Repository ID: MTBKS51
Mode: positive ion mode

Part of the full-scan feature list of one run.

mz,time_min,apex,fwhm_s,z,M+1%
101.014,15.15,6.4e1,9,-,-
601.547,15.15,6.1e1,5,-,-
625.645,15.15,4.8e1,7,-,-
472.385,15.15,4.6e1,15,-,-
502.438,15.15,1.1e2,8,-,-
540.553,15.15,9.8e1,4,-,-
660.633,15.15,8.5e1,6,-,-
621.605,15.15,6.5e1,5,-,-
448.386,15.15,6.4e1,8,-,-
645.605,15.15,5.2e1,4,-,-
397.351,15.15,4.5e1,7,-,-
659.507,15.15,4.5e1,5,-,-
516.452,15.16,1.3e2,7,-,-
462.408,15.16,9.3e1,21,-,-
488.420,15.16,8.7e1,4,-,-
335.280,15.16,7.8e1,4,-,-
633.611,15.16,6.5e1,7,-,-
599.522,15.16,5.5e1,5,-,-
716.548,15.16,5.4e1,9,-,-
425.393,15.16,4.9e1,4,-,-
556.479,15.17,1.2e2,3,-,-
453.416,15.17,8.8e1,9,-,-
459.359,15.17,6.5e1,9,-,-
449.387,15.17,6.0e1,7,-,-
165.997,15.17,6.0e1,25,-,-
760.567,15.17,5.7e1,7,-,-
428.428,15.17,5.3e1,13,-,-
113.970,15.17,5.3e1,29,-,-
494.815,15.17,4.5e1,18,-,-
580.578,15.18,1.5e2,23,-,-
223.995,15.18,1.5e2,30,-,-
558.506,15.18,1.3e2,21,-,-
469.462,15.18,1.0e2,7,-,-
474.408,15.18,7.5e1,10,-,-
746.563,15.18,6.4e1,19,-,-
573.518,15.18,6.0e1,4,-,-
595.603,15.18,5.9e1,13,-,-
617.586,15.18,5.8e1,6,-,-
383.222,15.18,5.2e1,5,-,-
158.970,15.18,4.0e1,3,-,-
456.458,15.19,1.3e2,35,-,-
594.588,15.19,1.3e2,6,-,-
511.506,15.19,1.0e2,12,-,-
115.971,15.19,8.6e1,37,-,-
335.285,15.19,6.7e1,6,-,-
111.283,15.19,6.0e1,21,-,-
245.887,15.19,6.0e1,27,-,-
286.912,15.19,5.5e1,26,-,-
535.248,15.19,4.9e1,5,-,-
146.988,15.19,4.8e1,13,-,-
627.558,15.19,4.3e1,4,-,-
256.919,15.19,4.1e1,8,-,-
571.483,15.20,9.8e1,5,-,-
557.474,15.20,8.3e1,10,-,-
463.402,15.20,7.5e1,11,-,-
485.495,15.20,6.7e1,12,-,-
661.633,15.20,5.8e1,8,-,-
461.391,15.20,5.5e1,12,-,-
313.914,15.20,5.3e1,18,-,-
499.510,15.20,5.2e1,10,-,-
698.629,15.20,4.8e1,5,-,-
614.520,15.20,1.7e2,4,-,-
628.551,15.20,1.2e2,4,-,-
678.690,15.20,5.4e1,3,-,-
623.633,15.20,5.2e1,10,-,-
596.508,15.20,5.0e1,10,-,-
604.577,15.21,1.3e2,23,-,-
450.411,15.21,1.0e2,40,-,-
644.612,15.21,7.6e1,6,-,-
688.672,15.21,5.1e1,7,-,-
457.465,15.21,4.7e1,27,-,-
114.020,15.21,3.9e1,44,-,-
554.567,15.22,1.2e2,4,-,-
616.579,15.22,9.9e1,13,-,-
442.443,15.22,8.8e1,28,-,-
439.397,15.22,6.7e1,7,-,-
461.385,15.22,4.8e1,6,-,-
282.227,15.22,4.1e1,7,-,-
452.426,15.23,1.5e2,7,-,-
551.532,15.23,1.2e2,15,-,-
502.437,15.23,1.1e2,6,-,-
634.633,15.23,1.1e2,7,-,-
503.434,15.23,8.1e1,7,-,-
607.596,15.23,7.7e1,10,-,-
664.672,15.23,7.4e1,10,-,-
460.392,15.23,5.9e1,7,-,-
185.997,15.23,3.8e1,12,-,-
141.001,15.24,1.4e2,64,-,-
589.544,15.24,7.8e1,13,-,-
553.557,15.24,7.2e1,5,-,-
475.403,15.24,6.6e1,11,-,-
514.438,15.24,5.9e1,3,-,-
380.338,15.24,5.5e1,8,-,-
616.465,15.24,5.4e1,7,-,-
497.489,15.25,1.3e2,20,-,-
526.429,15.25,1.1e2,9,-,-
396.348,15.25,9.4e1,13,-,-
624.642,15.25,8.0e1,5,-,-
158.972,15.25,5.1e1,4,-,-
438.399,15.26,1.4e2,12,-,-
112.523,15.26,1.3e2,45,-,-
498.404,15.26,1.1e2,25,-,-
469.454,15.26,1.1e2,21,-,-
477.419,15.26,8.9e1,5,-,-
648.639,15.26,8.9e1,28,-,-
436.385,15.26,8.9e1,7,-,-
593.581,15.26,8.8e1,16,-,-
459.368,15.26,6.3e1,5,-,-
658.632,15.26,6.1e1,7,-,-
489.342,15.26,4.5e1,3,-,-
470.476,15.26,1.5e2,6,1,40
586.520,15.26,1.4e2,6,-,-
483.475,15.26,1.3e2,17,-,-
284.918,15.26,1.0e2,67,-,-
100.016,15.26,9.1e1,48,-,-
453.420,15.26,8.6e1,3,-,-
609.606,15.26,7.2e1,3,-,-
568.483,15.26,6.6e1,11,-,-
541.453,15.26,5.5e1,8,-,-
411.369,15.26,5.4e1,2,-,-
494.825,15.26,4.7e1,6,-,-
458.473,15.26,4.5e1,9,-,-
630.467,15.26,4.5e1,3,-,-
616.575,15.27,1.2e2,3,1,55
547.499,15.27,1.1e2,9,-,-
465.419,15.27,9.5e1,27,-,-
145.962,15.27,8.1e1,46,-,-
142.996,15.27,7.2e1,62,-,-
499.405,15.27,7.0e1,6,-,-
672.534,15.27,6.8e1,5,-,-
595.600,15.27,6.7e1,5,-,-
473.380,15.27,6.3e1,6,-,-
421.353,15.27,6.2e1,5,-,-
555.565,15.27,6.0e1,7,-,-
654.588,15.27,5.7e1,8,-,-
700.673,15.27,5.7e1,7,-,-
338.349,15.27,5.0e1,4,-,-
655.582,15.27,4.6e1,4,-,-
678.262,15.27,3.8e1,5,-,-
521.488,15.28,1.7e2,21,-,-
556.483,15.28,1.6e2,5,-,-
141.001,15.28,1.4e2,64,-,-
600.540,15.28,1.3e2,4,1,54
602.573,15.28,1.1e2,6,-,-
525.517,15.28,1.1e2,16,-,-
450.413,15.28,1.0e2,8,-,-
467.445,15.28,9.8e1,5,-,-
436.393,15.28,8.4e1,19,-,-
439.406,15.28,7.2e1,5,-,-
475.414,15.28,6.9e1,3,-,-
500.422,15.28,6.4e1,5,-,-
409.362,15.28,5.5e1,12,-,-
651.643,15.28,4.9e1,5,-,-
528.558,15.28,4.2e1,10,-,-
470.472,15.29,1.7e2,39,-,-
483.467,15.29,1.5e2,4,-,-
632.614,15.29,1.2e2,3,-,-
644.607,15.29,9.4e1,6,-,-
503.443,15.29,8.7e1,7,-,-
451.402,15.29,8.5e1,20,-,-
489.424,15.29,8.5e1,12,-,-
568.197,15.30,1.6e2,5,1,58
113.021,15.30,1.2e2,49,-,-
642.565,15.30,1.0e2,4,-,-
556.185,15.30,9.2e1,3,-,-
603.562,15.30,7.9e1,5,-,-
446.375,15.30,5.9e1,6,-,-
760.577,15.30,5.2e1,6,-,-
569.590,15.30,4.9e1,4,-,-
659.502,15.30,3.9e1,6,-,-
556.474,15.31,1.5e2,3,-,-
223.996,15.31,1.3e2,27,-,-
519.145,15.31,1.1e2,5,1,53
537.154,15.31,8.2e1,2,1,56
570.203,15.31,6.8e1,4,-,-
380.333,15.31,5.9e1,4,-,-
703.540,15.31,5.3e1,5,-,-
582.488,15.31,4.6e1,10,-,-
696.630,15.31,4.4e1,7,-,-
377.326,15.31,4.1e1,11,-,-
566.563,15.31,1.7e2,16,-,-
497.484,15.31,1.5e2,4,-,-
618.595,15.31,1.3e2,14,-,-
610.624,15.31,9.5e1,5,1,45
609.620,15.31,7.2e1,9,-,-
595.591,15.31,7.0e1,5,-,-
397.348,15.31,6.3e1,5,-,-
627.579,15.31,5.1e1,4,-,-
575.424,15.31,4.3e1,5,-,-
511.396,15.31,4.2e1,6,-,-
471.345,15.31,3.8e1,6,-,-
517.454,15.32,9.8e1,13,-,-
442.444,15.32,9.0e1,15,-,-
621.601,15.32,8.1e1,3,-,-
746.569,15.32,8.0e1,9,-,-
475.407,15.32,7.8e1,5,-,-
553.559,15.32,7.6e1,3,-,-
569.485,15.32,7.0e1,10,-,-
101.512,15.32,6.7e1,44,-,-
613.543,15.32,6.0e1,3,-,-
515.439,15.32,5.9e1,5,-,-
486.410,15.32,5.8e1,4,-,-
241.893,15.32,5.8e1,24,-,-
668.602,15.32,5.5e1,3,-,-
486.502,15.32,4.5e1,17,-,-
557.177,15.32,4.4e1,4,-,-
395.349,15.32,3.9e1,9,-,-
117.966,15.32,3.8e1,22,-,-
545.493,15.33,9.1e1,3,-,-
439.399,15.33,7.8e1,11,-,-
455.444,15.33,6.9e1,3,-,-
790.602,15.33,5.2e1,5,-,-
415.313,15.33,4.9e1,6,-,-
600.457,15.33,4.9e1,6,-,-
270.286,15.33,4.3e1,12,-,-
444.349,15.34,4.6e1,6,-,-
349.283,15.34,4.3e1,5,-,-
699.628,15.34,4.2e1,7,-,-
712.666,15.34,4.1e1,4,-,-
600.549,15.35,1.1e2,3,-,-
498.400,15.35,8.0e1,5,-,-
448.394,15.35,7.6e1,21,-,-
672.636,15.35,6.3e1,11,-,-
419.338,15.35,5.6e1,12,-,-
186.986,15.36,1.6e2,64,-,-
616.573,15.36,1.4e2,9,-,-
637.646,15.36,6.0e1,10,-,-
453.793,15.36,5.3e1,10,-,-
380.341,15.36,5.0e1,4,-,-
665.645,15.36,5.0e1,4,-,-
641.576,15.36,4.7e1,5,-,-
479.440,15.37,1.1e2,29,-,-
540.451,15.37,1.1e2,9,-,-
593.573,15.37,1.0e2,5,-,-
517.458,15.37,9.7e1,4,-,-
702.551,15.37,9.3e1,10,1,56
656.594,15.37,7.7e1,4,-,-
471.481,15.37,6.5e1,4,-,-
425.380,15.37,6.0e1,7,-,-
412.390,15.37,5.0e1,10,-,-
458.470,15.37,4.5e1,15,-,-
608.606,15.37,1.7e2,19,-,-
551.537,15.37,1.5e2,5,-,-
575.533,15.37,1.0e2,19,-,-
553.548,15.37,9.9e1,20,-,-
396.341,15.37,9.0e1,10,-,-
489.419,15.37,8.9e1,4,-,-
282.286,15.37,8.7e1,3,-,-
543.467,15.37,8.6e1,7,-,-
501.414,15.37,7.6e1,7,-,-
555.577,15.37,5.5e1,5,-,-
156.999,15.37,5.3e1,21,-,-
443.344,15.37,5.3e1,5,-,-
673.636,15.37,4.9e1,3,-,-
431.343,15.37,4.0e1,7,-,-
452.416,15.38,1.7e2,44,-,-
662.659,15.38,9.6e1,5,-,-
437.383,15.38,7.3e1,2,-,-
434.372,15.38,5.6e1,9,-,-
629.584,15.38,5.4e1,7,-,-
313.914,15.38,5.2e1,12,-,-
594.591,15.39,1.6e2,8,-,-
440.361,15.39,1.3e2,14,-,-
424.385,15.39,1.1e2,6,-,-
422.374,15.39,9.5e1,37,-,-
453.417,15.39,9.5e1,5,-,-
612.535,15.39,9.4e1,9,-,-
461.384,15.39,7.7e1,9,-,-
658.627,15.39,7.5e1,6,-,-
401.293,15.39,7.1e1,25,-,-
541.449,15.39,7.1e1,6,-,-
412.396,15.39,5.7e1,3,-,-
111.330,15.39,4.2e1,22,-,-
511.506,15.40,1.7e2,7,-,-
573.505,15.40,1.2e2,6,-,-
410.364,15.40,1.1e2,17,-,-
445.341,15.40,8.9e1,8,-,-
678.672,15.40,8.6e1,6,-,-
619.597,15.40,7.3e1,19,-,-
670.621,15.40,6.6e1,4,-,-
500.415,15.40,6.0e1,6,-,-
583.589,15.40,5.8e1,15,-,-
457.361,15.40,5.8e1,4,-,-
675.653,15.40,5.3e1,5,-,-
472.491,15.40,5.2e1,3,-,-
158.972,15.40,5.0e1,17,-,-
413.313,15.40,4.0e1,5,-,-
415.299,15.40,3.8e1,5,-,-
243.894,15.41,1.2e2,2,1,24
110.023,15.41,9.4e1,52,-,-
436.385,15.41,9.3e1,4,-,-
513.520,15.41,9.1e1,10,-,-
527.541,15.41,7.2e1,18,-,-
649.646,15.41,6.6e1,8,-,-
357.263,15.41,5.0e1,3,-,-
454.442,15.42,1.3e2,4,-,-
465.413,15.42,1.1e2,5,-,-
690.679,15.42,7.6e1,10,-,-
686.656,15.42,6.9e1,14,-,-
790.591,15.42,6.0e1,18,-,-
443.337,15.42,5.8e1,5,-,-
684.622,15.42,5.7e1,4,-,-
514.536,15.42,5.5e1,6,-,-
428.424,15.42,4.8e1,3,-,-
393.321,15.42,4.1e1,5,-,-
618.598,15.42,1.5e2,3,-,-
424.380,15.42,1.2e2,6,-,-
557.475,15.42,9.1e1,6,-,-
603.569,15.42,8.9e1,10,-,-
411.367,15.42,7.7e1,4,-,-
474.403,15.42,7.2e1,7,-,-
685.623,15.42,5.8e1,5,-,-
357.270,15.42,5.8e1,7,-,-
457.349,15.42,5.6e1,5,-,-
630.471,15.42,4.3e1,4,-,-
582.598,15.43,1.2e2,5,-,-
603.556,15.43,9.1e1,4,-,-
527.425,15.43,6.6e1,6,-,-
665.663,15.43,5.0e1,13,-,-
659.629,15.43,4.3e1,4,-,-
367.317,15.43,3.9e1,5,-,-
619.586,15.44,1.0e2,12,-,-
638.651,15.44,9.3e1,6,-,-
670.606,15.44,9.2e1,5,-,-
503.430,15.44,9.2e1,6,-,-
596.614,15.45,1.2e2,12,-,-
702.540,15.45,9.2e1,8,-,-
282.283,15.45,8.5e1,4,-,-
746.565,15.45,7.8e1,5,-,-
499.507,15.45,7.0e1,8,-,-
471.475,15.45,6.0e1,5,-,-
457.458,15.45,4.1e1,19,-,-
639.666,15.45,4.0e1,5,-,-
620.610,15.46,1.7e2,24,-,-
600.550,15.46,1.2e2,3,-,-
605.588,15.46,8.8e1,8,-,-
635.625,15.46,7.7e1,15,-,-
415.312,15.46,4.8e1,7,-,-
291.257,15.46,4.6e1,11,-,-
529.445,15.47,1.1e2,4,-,-
469.456,15.47,1.1e2,20,-,-
488.417,15.47,1.0e2,5,-,-
660.640,15.47,9.8e1,17,-,-
585.507,15.47,9.1e1,12,-,-
514.438,15.47,8.0e1,8,-,-
597.510,15.47,7.6e1,5,-,-
555.566,15.47,6.7e1,5,-,-
668.616,15.47,6.4e1,7,-,-
414.411,15.47,4.2e1,10,-,-
271.281,15.47,1.1e2,7,-,-
610.622,15.47,1.1e2,6,-,-
642.596,15.47,9.5e1,6,-,-
527.547,15.47,7.5e1,5,-,-
401.297,15.47,6.8e1,4,-,-
475.412,15.47,6.3e1,4,-,-
625.645,15.47,5.9e1,8,-,-
680.711,15.47,4.1e1,6,-,-
450.410,15.48,1.1e2,10,-,-
437.387,15.48,8.3e1,4,-,-
652.672,15.48,6.7e1,4,1,56
528.549,15.48,5.7e1,12,-,-
339.274,15.48,5.4e1,11,-,-
156.997,15.48,4.0e1,12,-,-
493.460,15.49,1.3e2,48,-,-
436.389,15.49,9.9e1,9,-,-
617.573,15.49,9.1e1,9,-,-
513.420,15.49,7.6e1,5,-,-
700.664,15.49,7.6e1,9,-,-
433.357,15.49,7.4e1,21,-,-
460.394,15.49,6.9e1,8,-,-
429.325,15.49,6.2e1,7,-,-
420.356,15.49,4.9e1,6,-,-
141.991,15.50,1.2e2,3,-,-
455.434,15.50,8.6e1,11,-,-
366.319,15.50,7.5e1,10,-,-
645.601,15.50,7.5e1,3,-,-
473.380,15.50,6.9e1,8,-,-
629.568,15.50,6.9e1,5,-,-
541.448,15.50,5.7e1,3,-,-
286.908,15.50,4.7e1,5,-,-
760.567,15.50,4.3e1,4,-,-
438.398,15.51,1.4e2,21,-,-
664.664,15.51,1.2e2,11,-,-
601.541,15.51,1.0e2,9,-,-
599.525,15.51,9.0e1,6,-,-
658.638,15.51,8.6e1,5,-,-
623.631,15.51,7.6e1,7,-,-
446.372,15.51,7.4e1,12,-,-
654.585,15.51,6.9e1,8,-,-
680.605,15.51,6.1e1,4,-,-
427.405,15.51,6.0e1,5,-,-
444.457,15.51,4.5e1,25,-,-
489.338,15.51,4.4e1,4,-,-
608.609,15.52,1.7e2,6,-,-
533.489,15.52,1.7e2,23,-,-
516.456,15.52,1.5e2,77,-,-
243.891,15.52,1.4e2,24,-,-
596.602,15.52,1.3e2,4,-,-
567.560,15.52,9.6e1,3,-,-
485.392,15.52,8.8e1,25,-,-
